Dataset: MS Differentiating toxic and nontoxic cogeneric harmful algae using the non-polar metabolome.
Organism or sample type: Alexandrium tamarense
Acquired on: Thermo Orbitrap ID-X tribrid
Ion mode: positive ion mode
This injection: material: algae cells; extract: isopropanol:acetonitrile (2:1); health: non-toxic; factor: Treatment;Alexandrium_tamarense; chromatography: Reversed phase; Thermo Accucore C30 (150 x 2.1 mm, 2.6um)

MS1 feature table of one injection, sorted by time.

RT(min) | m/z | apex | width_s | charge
2.69 | 1709.011 | 6.3e5 | 4 | 1
2.69 | 969.497 | 4.9e5 | 4 | -
2.69 | 766.547 | 3.1e5 | 6 | -
2.70 | 976.651 | 1.3e6 | 4 | 1
2.70 | 593.442 | 7.2e5 | 4 | -
2.70 | 1004.682 | 6.6e5 | 3 | 1
2.70 | 869.574 | 5.3e5 | 8 | -
2.70 | 655.489 | 5.1e5 | 3 | -
2.70 | 922.604 | 4.8e5 | 3 | 1
2.70 | 808.573 | 4.4e5 | 3 | -
2.70 | 974.620 | 4.4e5 | 6 | 1
2.70 | 900.599 | 3.3e5 | 6 | 1
2.71 | 628.478 | 3.1e6 | 4 | 1
2.71 | 828.599 | 2.6e6 | 3 | 1
2.71 | 633.434 | 1.9e6 | 3 | 1
2.71 | 1884.057 | 8.9e5 | 6 | 1
2.71 | 984.677 | 8.3e5 | 7 | -
2.71 | 840.620 | 7.7e5 | 3 | 1
2.71 | 820.573 | 6.2e5 | 3 | 1
2.71 | 712.573 | 5.8e5 | 3 | -
2.71 | 810.573 | 5.7e5 | 7 | 1
2.71 | 975.567 | 5.2e5 | 4 | -
2.71 | 659.470 | 5.0e5 | 2 | -
2.71 | 724.557 | 5.0e5 | 4 | -
2.71 | 798.588 | 4.7e5 | 3 | -
2.72 | 654.515 | 1.2e6 | 3 | 1
2.72 | 698.557 | 8.4e5 | 3 | 1
2.72 | 770.557 | 6.7e5 | 3 | 1
2.72 | 279.159 | 6.2e5 | 7 | -
2.72 | 803.543 | 6.1e5 | 2 | -
2.72 | 458.420 | 6.0e5 | 4 | -
2.72 | 800.567 | 5.8e5 | 3 | 1
2.72 | 910.641 | 4.5e5 | 6 | 1
2.72 | 783.575 | 4.4e5 | 2 | 1
2.72 | 582.407 | 3.8e5 | 7 | -
2.72 | 357.330 | 3.4e5 | 3 | -
2.72 | 480.426 | 3.2e5 | 2 | -
2.72 | 654.494 | 3.0e5 | 7 | -
2.73 | 436.342 | 2.5e6 | 3 | 1
2.73 | 393.298 | 2.4e6 | 4 | 1
2.73 | 416.373 | 2.3e6 | 3 | -
2.73 | 478.389 | 1.7e6 | 3 | 1
2.73 | 625.425 | 1.5e6 | 5 | 1
2.73 | 492.405 | 8.3e5 | 4 | 1
2.73 | 434.384 | 7.0e5 | 3 | 1
2.73 | 259.190 | 6.2e5 | 7 | -
2.73 | 472.436 | 4.3e5 | 9 | -
2.73 | 1002.688 | 3.1e5 | 4 | 1
2.73 | 871.590 | 3.1e5 | 2 | -
2.73 | 816.589 | 3.0e5 | 3 | -
2.74 | 388.342 | 1.4e6 | 6 | 1
2.74 | 565.404 | 8.8e5 | 6 | 1
2.74 | 1276.705 | 6.3e5 | 4 | 1
2.74 | 1000.649 | 5.1e5 | 3 | -
2.74 | 1314.862 | 5.0e5 | 3 | -
2.74 | 665.418 | 4.9e5 | 3 | -
2.74 | 724.536 | 3.9e5 | 3 | 1
2.74 | 782.485 | 3.7e5 | 4 | 1
2.74 | 770.668 | 3.4e5 | 2 | -
2.74 | 708.416 | 2.9e6 | 3 | 1
2.74 | 621.311 | 2.8e6 | 3 | 1
2.74 | 643.293 | 2.8e6 | 2 | 1
2.74 | 746.596 | 2.1e6 | 2 | -
2.74 | 722.431 | 2.0e6 | 3 | 1
2.74 | 769.574 | 1.9e6 | 2 | -
2.74 | 739.606 | 1.6e6 | 2 | 1
2.74 | 666.369 | 1.6e6 | 3 | 1
2.74 | 741.640 | 1.5e6 | 2 | -
2.74 | 759.651 | 1.2e6 | 2 | -
2.74 | 777.455 | 1.1e6 | 3 | 1
2.74 | 764.606 | 1.1e6 | 2 | -
2.74 | 402.339 | 9.6e5 | 2 | -
2.74 | 610.489 | 9.3e5 | 3 | -
2.74 | 985.680 | 5.8e5 | 7 | -
2.74 | 660.462 | 5.7e5 | 4 | -
2.74 | 376.342 | 5.5e5 | 3 | -
2.74 | 888.656 | 4.9e5 | 3 | 1
2.74 | 647.449 | 4.9e5 | 2 | -
2.74 | 615.444 | 4.8e5 | 3 | -
2.74 | 341.305 | 4.7e5 | 4 | -
2.74 | 768.583 | 4.1e5 | 7 | -
2.74 | 661.466 | 4.0e5 | 4 | -
2.74 | 642.494 | 3.4e5 | 7 | -
2.74 | 483.452 | 3.2e5 | 2 | -
2.75 | 396.347 | 1.7e6 | 3 | 1
2.75 | 904.524 | 8.2e5 | 4 | 1
2.75 | 359.316 | 8.0e5 | 3 | 1
2.75 | 764.568 | 4.9e5 | 3 | 1
2.75 | 954.667 | 4.4e5 | 10 | -
2.75 | 804.493 | 3.9e5 | 3 | -
2.75 | 1155.749 | 3.2e5 | 2 | -
2.76 | 1150.794 | 1.4e6 | 3 | 1
2.76 | 760.500 | 1.1e6 | 4 | 1
2.76 | 819.608 | 6.5e5 | 9 | -
2.76 | 732.541 | 6.1e5 | 3 | 1
2.76 | 1715.033 | 5.5e5 | 3 | 1
2.76 | 680.531 | 4.5e5 | 6 | -
2.76 | 952.590 | 4.3e5 | 8 | -
2.77 | 571.418 | 4.1e5 | 3 | -
2.77 | 594.494 | 3.8e5 | 4 | -
2.77 | 1538.966 | 3.0e5 | 2 | -
2.78 | 868.594 | 2.1e6 | 3 | 1
2.78 | 587.410 | 5.6e5 | 4 | -
2.78 | 566.463 | 5.3e5 | 5 | -
2.78 | 749.462 | 4.8e5 | 6 | -
2.78 | 810.515 | 4.1e5 | 3 | -
2.78 | 798.515 | 4.1e5 | 4 | -
2.78 | 694.504 | 3.2e5 | 7 | -
2.78 | 239.179 | 3.2e5 | 3 | -
2.78 | 919.590 | 3.1e5 | 4 | -
2.79 | 854.578 | 2.0e6 | 4 | 1
2.79 | 1741.049 | 1.9e6 | 3 | 1
2.79 | 811.511 | 1.7e6 | 4 | 1
2.79 | 173.448 | 1.1e6 | 3 | -
2.79 | 848.625 | 6.5e5 | 4 | 1
2.79 | 754.477 | 5.1e5 | 4 | -
2.79 | 778.290 | 4.7e5 | 4 | -
2.80 | 767.473 | 2.3e6 | 4 | 1
2.80 | 810.496 | 1.6e6 | 5 | 1
2.80 | 805.429 | 8.8e5 | 5 | 1
2.80 | 622.447 | 7.9e5 | 4 | -
2.80 | 804.562 | 7.4e5 | 3 | 1
2.80 | 809.500 | 5.9e5 | 5 | -
2.80 | 956.682 | 5.0e5 | 6 | 1
2.80 | 852.620 | 3.9e5 | 3 | -
2.80 | 257.190 | 3.5e5 | 4 | -
2.80 | 790.785 | 3.2e5 | 4 | -
2.81 | 794.556 | 2.2e6 | 4 | 1
2.81 | 173.449 | 7.8e5 | 3 | -
2.81 | 846.587 | 3.5e5 | 3 | -
2.81 | 728.568 | 3.4e5 | 3 | -
2.81 | 692.488 | 3.2e5 | 6 | -
2.82 | 786.551 | 9.9e5 | 3 | 1
2.82 | 458.420 | 9.3e5 | 4 | 1
2.82 | 886.583 | 7.4e5 | 6 | 1
2.82 | 857.442 | 4.7e5 | 3 | -
2.82 | 522.437 | 4.5e5 | 3 | -
2.82 | 367.336 | 4.2e5 | 3 | -
2.82 | 972.714 | 3.6e5 | 2 | -
2.82 | 986.584 | 3.2e5 | 2 | 1
2.82 | 844.593 | 3.1e5 | 3 | -
2.83 | 950.584 | 2.6e6 | 4 | 1
2.83 | 416.373 | 2.0e6 | 3 | 1
2.83 | 846.609 | 1.8e6 | 3 | -
2.83 | 934.641 | 1.8e6 | 3 | 1
2.83 | 436.342 | 1.6e6 | 3 | 1
2.83 | 360.326 | 1.1e6 | 3 | 1
2.83 | 478.389 | 1.0e6 | 4 | -
2.83 | 850.583 | 8.1e5 | 6 | 1
2.83 | 508.556 | 5.9e5 | 2 | -
2.83 | 979.539 | 5.7e5 | 3 | 1
2.83 | 1004.682 | 3.7e5 | 3 | -
2.84 | 425.447 | 1.6e6 | 3 | 1
2.84 | 779.471 | 8.4e5 | 2 | -
2.84 | 1006.698 | 7.6e5 | 3 | 1
2.84 | 946.640 | 6.2e5 | 6 | 1
2.84 | 962.672 | 4.2e5 | 2 | -
2.84 | 864.575 | 3.2e5 | 4 | -
2.85 | 874.640 | 2.8e6 | 3 | 1
2.85 | 700.536 | 1.3e6 | 4 | 1
2.85 | 1744.064 | 6.2e5 | 5 | -
2.85 | 550.468 | 5.6e5 | 2 | -
2.85 | 984.577 | 5.3e5 | 7 | -
2.85 | 910.682 | 3.9e5 | 2 | -
2.85 | 802.547 | 3.5e5 | 4 | -
2.85 | 940.651 | 1.0e6 | 4 | 1
2.85 | 770.557 | 7.1e5 | 5 | 1
2.85 | 1020.713 | 5.3e5 | 3 | -
2.86 | 750.552 | 2.7e6 | 4 | 1
2.86 | 807.445 | 8.5e5 | 7 | -
2.86 | 784.573 | 8.5e5 | 3 | -
2.86 | 1060.694 | 5.8e5 | 3 | 1
2.86 | 1563.965 | 5.8e5 | 4 | -
2.86 | 1544.000 | 4.4e5 | 3 | -
2.86 | 1046.678 | 4.2e5 | 4 | -
2.86 | 574.468 | 4.0e5 | 4 | -
2.87 | 769.489 | 3.1e6 | 3 | 1
2.87 | 856.594 | 2.8e6 | 4 | 1
2.87 | 1935.165 | 2.4e6 | 4 | 1
2.87 | 1004.630 | 1.0e6 | 6 | 1
2.87 | 904.724 | 9.3e5 | 4 | 1
2.87 | 751.478 | 8.5e5 | 3 | -
2.87 | 624.462 | 7.0e5 | 3 | 1
2.87 | 827.542 | 6.9e5 | 4 | 1
2.87 | 1047.681 | 5.4e5 | 2 | -
2.87 | 780.282 | 5.3e5 | 3 | -
2.87 | 792.824 | 5.0e5 | 3 | -
2.87 | 335.258 | 3.4e5 | 3 | -
2.87 | 842.579 | 3.3e5 | 5 | -
2.88 | 340.357 | 2.9e6 | 4 | 1
2.88 | 814.529 | 2.3e6 | 4 | 1
2.88 | 870.609 | 2.1e6 | 4 | 1
2.88 | 589.425 | 7.3e5 | 3 | -
2.88 | 930.540 | 5.7e5 | 2 | -
2.88 | 259.206 | 3.8e5 | 4 | -
2.88 | 866.672 | 3.2e5 | 4 | -
2.88 | 1851.377 | 3.2e5 | 5 | -
2.89 | 688.536 | 2.5e6 | 4 | 1
2.89 | 905.574 | 2.2e6 | 4 | 1
2.89 | 173.449 | 9.2e5 | 4 | -
